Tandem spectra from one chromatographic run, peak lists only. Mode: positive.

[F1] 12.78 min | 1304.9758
140.0672 49
622.0287 333
683.9558 56
685.9199 63
701.9681 999
702.9740 102
703.9641 412
704.9579 90
705.9720 143
706.9905 54
711.9719 83
758.6786 46
764.0089 52
808.7065 51
828.0876 59
853.7402 45
889.4688 52
919.2961 54
945.7173 47
986.1166 62
1170.6436 51
1304.9788 85

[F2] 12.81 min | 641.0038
333.9463 22
351.1637 21
389.9812 25
455.9905 34
477.9904 32
518.0127 42
520.0096 29
538.0239 22
539.9664 23
542.1818 26
549.2509 26
582.0308 69
601.9608 70
602.0190 999
602.8978 21
603.0237 148
604.0227 36
619.9634 31
622.0268 32
623.0495 27
637.9858 37
641.0043 92

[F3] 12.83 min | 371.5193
155.0057 503
172.9067 376
247.9291 999
254.9273 376
270.9825 365
271.9362 649
289.9493 529
290.9392 605
309.9582 365
355.9586 795

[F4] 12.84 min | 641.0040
120.9759 26
444.8560 25
446.7921 27
453.9861 31
454.8274 24
512.7704 34
518.0092 60
519.0059 31
529.7007 26
540.0038 56
541.0085 26
542.0078 28
556.2978 30
557.1375 24
561.9984 35
582.0156 42
602.0233 999
603.0305 96
604.0294 33
622.0284 59
637.9955 28
641.0103 144

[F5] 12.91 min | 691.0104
415.9742 51
455.9875 69
457.9842 62
477.9841 128
478.9948 64
517.9899 53
519.9950 141
538.0071 39
540.0060 652
541.0074 157
582.0145 132
599.5136 50
602.0226 999
603.0319 131
622.0375 134
628.9872 61
638.9901 71
648.9886 138
649.4908 45
649.9902 78
673.9534 77
675.9568 73

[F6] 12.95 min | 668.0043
287.0110 43
298.8788 31
393.9710 55
413.9726 29
415.9682 41
455.9909 80
477.9891 63
519.9911 78
540.0086 140
541.0122 37
542.0120 26
558.0247 51
569.7419 26
582.0164 94
602.0197 351
603.0228 32
618.8344 28
621.9576 38
622.0270 999
623.0378 90
624.0230 38
638.9977 62

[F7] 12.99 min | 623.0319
125.9927 42
269.9379 43
287.9475 45
289.9428 64
290.9272 41
329.9565 41
331.9541 118
351.9597 98
353.9560 44
393.9696 242
395.9671 41
413.9766 153
415.9711 131
455.9868 196
457.9829 76
475.9933 229
477.9884 379
478.9849 49
540.0063 999
541.0092 109
558.0158 373
623.0316 914

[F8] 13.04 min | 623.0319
287.9488 45
289.9431 60
290.9273 43
329.9582 45
331.9542 117
333.9490 49
351.9589 83
353.9556 44
373.9637 43
393.9699 233
395.9678 44
413.9765 139
415.9727 123
455.9868 184
457.9818 62
475.9939 208
477.9890 368
478.9878 46
540.0056 999
541.0063 115
558.0161 334
623.0319 910

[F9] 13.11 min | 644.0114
185.9749 75
228.9694 55
249.0622 65
268.9968 58
343.8162 58
446.0002 63
446.9964 56
453.9898 75
455.9400 81
518.0101 130
520.0063 84
538.0089 108
582.0245 107
597.9580 98
602.0223 999
603.0003 57
603.0359 129
622.0319 62
637.9611 74
639.9609 93
640.9976 130
644.0083 875

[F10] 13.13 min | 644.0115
255.0606 62
272.9528 68
286.9331 90
290.9938 64
351.9656 57
352.0117 60
393.9645 125
395.9667 60
433.7646 63
455.9794 109
456.9638 67
457.9320 68
475.9920 166
517.9968 125
538.0122 59
582.0234 193
602.0224 999
603.0373 204
617.9717 78
622.0226 70
637.9578 85
644.0165 931

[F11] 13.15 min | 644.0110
210.9873 62
229.9574 58
254.9276 49
262.8456 62
269.9428 53
331.2100 49
352.9410 61
422.7941 76
435.9657 52
436.0506 46
455.9867 49
517.9968 100
540.0098 98
562.0189 80
582.0129 232
599.9645 54
602.0241 999
603.0192 145
604.0175 90
636.0140 49
641.0201 48
644.0093 942

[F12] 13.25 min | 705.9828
204.0363 65
341.2559 72
446.8133 65
452.9401 48
602.0155 271
603.0248 88
622.0291 65
623.7415 58
644.0107 999
645.0091 224
685.9871 109
705.9868 480

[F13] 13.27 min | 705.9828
204.9780 35
300.9851 48
318.9984 43
416.9539 39
582.0280 45
593.9048 36
602.0192 308
603.0194 70
622.0270 82
643.9380 57
644.0107 999
645.0117 107
658.0115 39
705.9792 311

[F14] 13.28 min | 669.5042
477.9731 51
540.0032 90
541.0154 46
582.0186 40
601.9297 54
602.0176 165
603.0195 46
622.0270 999
623.0306 126
625.0425 33
640.9984 79
641.5090 61
648.9399 45
648.9744 65

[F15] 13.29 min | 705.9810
353.9340 39
394.8770 49
420.8950 48
478.9929 53
491.9189 48
517.9666 53
517.9960 66
561.9957 54
567.7405 39
582.0074 56
602.0193 347
622.0118 58
624.0235 45
637.9751 74
644.0120 999
645.0130 194
665.9671 65
675.9479 47
677.9935 47
685.9686 166
705.9818 392

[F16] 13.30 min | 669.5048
115.9602 80
163.0587 48
314.9307 41
333.9443 44
429.0182 39
477.9592 39
477.9983 74
519.9955 42
540.0063 84
541.0064 41
602.0321 114
603.0042 41
622.0300 999
623.0349 164
641.0200 38
648.4595 40

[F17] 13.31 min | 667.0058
199.9877 27
285.0838 29
305.1376 36
359.0355 40
412.8223 39
418.9903 50
540.0006 107
582.0175 39
602.0245 104
622.0315 999
622.9132 28
623.0458 101
624.0717 28
649.0020 69

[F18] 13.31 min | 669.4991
329.0467 34
353.9571 40
355.0822 52
369.9020 45
370.0092 46
477.9969 59
512.7166 36
540.0095 59
541.0123 45
582.0089 38
602.0208 203
622.0302 999
623.0284 240
641.0215 40

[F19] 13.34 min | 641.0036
290.9176 34
370.2481 34
423.0121 39
455.9954 61
490.1098 35
508.9560 35
518.0044 112
539.9995 84
563.0128 35
579.7968 38
582.0112 47
589.1624 34
601.8920 44
601.9559 82
602.0210 999
603.0316 130
637.9771 45
641.0108 54

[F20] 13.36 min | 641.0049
157.0006 51
297.1001 41
300.9780 45
353.9482 41
394.0488 48
454.9958 44
455.9842 73
512.7461 52
515.6964 46
517.9944 41
581.1821 56
582.0134 75
583.0455 70
602.0225 999
603.0325 349
619.9559 54
622.0454 52

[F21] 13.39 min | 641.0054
253.9731 42
413.9870 50
517.9993 91
520.0206 45
538.0174 62
540.0257 80
561.9825 67
582.0118 127
601.9280 42
602.0215 999
602.5879 43
603.0202 139
604.0135 47
619.9771 70
641.0096 80

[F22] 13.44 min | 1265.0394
367.1741 55
622.0225 153
625.8603 65
644.0109 999
644.1856 61
645.0130 247
826.5591 63
1064.4565 57

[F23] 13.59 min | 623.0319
269.9391 50
287.9463 42
289.9417 63
290.9288 45
331.9530 128
333.9486 45
351.9598 92
353.9536 49
373.9637 49
393.9699 233
395.9651 43
413.9756 155
415.9715 128
455.9877 198
457.9836 70
475.9930 232
477.9890 394
478.9884 47
540.0060 999
541.0085 129
558.0160 332
623.0321 958

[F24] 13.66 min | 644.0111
181.9572 42
183.9509 63
228.9705 46
292.0049 44
327.9687 43
328.9498 55
339.2169 44
352.9594 50
393.9677 43
455.9915 57
518.0037 65
521.9936 76
540.0059 51
562.0005 71
582.0194 143
599.9686 46
602.0233 999
602.9974 57
603.0520 82
637.9628 77
640.9998 46
644.0106 966

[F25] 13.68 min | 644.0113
227.9650 55
270.9731 69
293.9528 59
373.9684 53
459.9783 53
501.9801 59
518.0035 174
519.0011 55
534.9346 53
537.9913 60
539.9946 83
561.9926 69
581.9825 50
582.0225 123
583.0226 57
602.0192 663
603.0319 123
617.9744 77
637.9691 74
639.9845 104
640.9761 89
644.0099 999

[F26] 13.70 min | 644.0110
188.0177 48
250.0107 47
299.9944 71
326.9977 63
327.9691 66
415.9620 47
435.9768 43
490.0139 66
518.0047 241
519.0021 51
540.0181 67
562.0046 45
582.0138 142
602.0256 824
603.0154 247
604.0308 80
619.9863 54
622.0208 80
640.3010 43
641.0112 58
644.0081 999

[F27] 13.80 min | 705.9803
123.9968 37
399.1368 46
474.7866 40
551.9398 42
582.0083 42
591.9873 52
602.0204 528
623.0417 65
637.9541 48
639.9562 37
644.0147 999
645.0209 136
685.9720 78
705.9890 545

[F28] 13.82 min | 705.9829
393.9618 50
413.9739 52
415.9913 57
453.1183 51
502.8458 56
517.9958 66
540.0038 117
575.9549 55
582.0150 159
601.9532 88
602.0269 386
603.0223 135
622.0257 121
644.0129 999
645.0197 129
646.0037 80
661.0031 52
672.2467 62
685.9814 74
703.9982 95
705.9807 844

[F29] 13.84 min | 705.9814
217.0763 54
230.0495 58
331.2170 47
500.1888 58
502.8336 49
528.9773 71
562.0102 74
583.8729 57
602.0239 584
623.0391 83
643.9161 68
644.0088 999
645.0153 315
657.9777 68
658.4799 63
677.9938 60
685.9788 126
705.9796 507

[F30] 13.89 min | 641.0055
120.9762 49
240.9002 36
291.0176 41
337.2236 32
359.3491 30
382.9342 30
416.8021 29
427.9280 29
455.9855 70
476.9828 30
517.9907 68
538.0133 38
582.0189 103
583.0000 32
598.9469 39
602.0212 999
603.0255 104
619.9586 31
622.0519 41

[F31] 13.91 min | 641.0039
310.9867 22
414.9486 24
455.9963 23
494.7446 25
518.0106 38
538.0114 25
539.9946 37
562.0049 55
582.0133 117
602.0212 999
602.9588 29
603.0239 86
617.9244 27
637.9818 35
641.0001 124

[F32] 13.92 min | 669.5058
118.9955 58
280.9044 47
540.0276 44
581.9971 54
601.9498 55
602.0352 224
603.0142 59
622.0268 999
623.0307 266
632.0327 62
638.9940 43
641.0228 45
649.0032 70

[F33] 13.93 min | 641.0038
210.9618 35
247.9290 31
329.9588 37
330.9491 31
331.2198 38
359.2218 30
511.3659 35
517.9676 34
518.0092 37
538.0307 31
540.0020 102
546.8503 29
561.9206 39
582.0162 76
602.0245 999
603.0206 96
637.9731 128
640.9987 166

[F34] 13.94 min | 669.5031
247.9376 56
390.8699 55
395.0763 47
445.9409 56
539.9912 55
582.0336 56
602.0175 255
603.0123 53
621.8734 63
621.9736 72
622.0324 999
623.0317 207
624.0488 48
630.4680 48
648.9290 58
659.9730 52

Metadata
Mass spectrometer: maXis
Method: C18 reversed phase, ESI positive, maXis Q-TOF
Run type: blank
Study: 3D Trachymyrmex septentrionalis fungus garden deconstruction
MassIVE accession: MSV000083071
